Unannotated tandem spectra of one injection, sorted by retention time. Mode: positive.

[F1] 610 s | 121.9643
-----
121.9658   100
122.0632   6
122.0939   31
-----

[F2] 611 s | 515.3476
-----
99.0804   5
100.0722   5
103.0739   4
114.0924   4
135.0786   3
180.9247   4
227.1766   3
256.2672   10
281.1328   3
449.2030   3
469.4669   4
474.9801   3
499.3098   5
512.3788   3
512.5126   10
513.3407   11
513.5195   8
515.3530   100
-----

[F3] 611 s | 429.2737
-----
90.9761   11
164.9178   6
227.9525   4
316.2143   4
327.1868   5
357.1127   5
426.7697   4
427.1961   11
427.3047   100
-----

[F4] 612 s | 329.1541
-----
90.9733   7
145.0181   7
163.0019   9
186.2202   7
230.1207   9
254.2852   7
284.1652   8
285.1569   6
310.3186   9
312.3186   7
329.1559   100
-----

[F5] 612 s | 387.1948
-----
177.1145   6
341.1890   14
342.1956   5
347.1351   5
369.3897   4
385.2550   22
385.2900   14
387.1991   100
-----

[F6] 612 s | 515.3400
-----
133.0868   46
137.1101   42
175.0688   56
176.9606   77
256.2677   53
346.9152   56
355.1942   51
426.4032   44
436.3762   56
469.3021   53
473.2101   79
477.8157   60
501.8450   72
512.5422   98
513.3188   70
513.4147   100
513.5695   37
-----

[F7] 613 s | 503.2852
-----
98.9829   4
151.0785   6
198.0175   6
235.1352   4
338.3035   4
386.1359   4
399.2353   4
435.1183   4
455.1924   4
457.2956   4
459.2921   6
482.9475   3
486.3236   4
494.2599   3
501.1803   4
501.3378   8
501.3695   9
503.2809   100
-----

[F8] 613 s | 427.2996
-----
190.8974   5
361.3152   4
382.3201   4
384.9822   4
425.1840   6
427.3048   100
-----

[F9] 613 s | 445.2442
-----
102.0684   3
117.0915   4
117.9117   3
139.0765   4
141.0717   3
225.1855   3
309.1945   3
341.0270   3
353.2317   4
399.2356   13
400.2402   7
424.9966   3
442.8322   3
443.2099   5
443.2906   13
443.3334   27
443.3823   4
445.2416   100
-----

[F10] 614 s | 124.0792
-----
83.0613   100
-----

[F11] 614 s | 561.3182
-----
87.0458   7
95.0853   6
124.0839   13
226.9461   5
282.2842   5
295.1224   7
306.2093   5
310.3178   14
434.9095   5
457.2855   7
479.3213   9
515.3208   15
549.4787   6
558.2318   6
559.3140   13
559.3815   100
559.4446   7
559.5150   62
-----

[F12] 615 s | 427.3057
-----
90.9810   12
186.1946   5
203.1110   4
226.9523   4
293.2163   6
347.7340   5
386.9882   3
408.9988   6
424.0413   4
425.2523   4
425.2939   10
427.3016   100
-----

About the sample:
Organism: Homo sapiens
Instrument: maXis
Study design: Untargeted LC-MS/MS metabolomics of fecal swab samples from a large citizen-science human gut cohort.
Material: feces
Extract: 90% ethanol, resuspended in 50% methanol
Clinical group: healthy
Study: AmericanGut3K dataset
MassIVE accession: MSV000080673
